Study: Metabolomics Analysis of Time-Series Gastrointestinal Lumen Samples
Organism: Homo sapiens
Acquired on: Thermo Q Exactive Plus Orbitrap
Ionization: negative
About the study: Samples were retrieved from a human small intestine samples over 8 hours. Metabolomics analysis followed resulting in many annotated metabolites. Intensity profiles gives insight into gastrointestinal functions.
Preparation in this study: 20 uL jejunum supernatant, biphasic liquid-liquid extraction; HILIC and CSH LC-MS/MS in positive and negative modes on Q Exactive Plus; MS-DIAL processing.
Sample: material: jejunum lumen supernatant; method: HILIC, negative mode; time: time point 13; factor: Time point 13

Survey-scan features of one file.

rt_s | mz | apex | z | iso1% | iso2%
532 | 114.018 | 2.3e5 | - | - | -
532 | 679.192 | 1.8e5 | 1 | 28 | -
532 | 460.204 | 1.6e5 | 1 | 16 | -
532 | 476.181 | 1.5e5 | - | - | -
532 | 132.048 | 2.0e5 | - | - | -
532 | 389.118 | 1.3e5 | - | - | -
532 | 134.063 | 6.6e5 | 1 | 5 | -
532 | 89.023 | 4.8e5 | - | - | -
532 | 135.028 | 3.9e5 | - | - | -
533 | 493.192 | 6.3e5 | 1 | 19 | -
533 | 216.098 | 5.9e5 | 1 | 9 | -
533 | 128.034 | 4.6e5 | 1 | 7 | -
533 | 150.066 | 3.8e5 | - | - | -
533 | 105.073 | 3.8e5 | - | - | -
533 | 148.057 | 3.5e5 | - | - | -
533 | 113.023 | 3.5e5 | 1 | 5 | -
533 | 258.181 | 2.6e5 | 1 | 16 | -
533 | 130.046 | 1.5e5 | - | - | -
533 | 107.086 | 1.4e5 | - | - | -
533 | 625.197 | 1.3e5 | 1 | 35 | -
533 | 671.203 | 1.3e5 | 1 | 32 | -
533 | 133.065 | 1.1e5 | - | - | -
533 | 102.054 | 3.5e5 | 1 | 5 | -
533 | 131.052 | 2.4e5 | - | - | -
533 | 558.213 | 1.5e5 | - | - | -
533 | 217.034 | 1.1e5 | - | - | -
534 | 695.202 | 1.2e5 | 1 | 36 | -
534 | 533.150 | 5.1e5 | 1 | 25 | -
534 | 113.023 | 3.6e5 | - | - | -
534 | 85.028 | 1.0e5 | - | - | -
535 | 559.197 | 1.2e5 | 1 | 22 | -
536 | 131.081 | 1.8e5 | - | - | -
536 | 357.103 | 9.5e4 | - | - | -
536 | 547.235 | 2.2e5 | 1 | 22 | -
536 | 561.213 | 1.1e5 | 1 | 20 | -
536 | 258.109 | 1.1e5 | - | - | -
537 | 359.118 | 7.1e5 | 1 | 14 | 3
537 | 131.081 | 4.8e5 | 1 | 8 | -
537 | 227.114 | 3.7e5 | 1 | 11 | -
537 | 267.145 | 3.0e5 | 1 | 15 | -
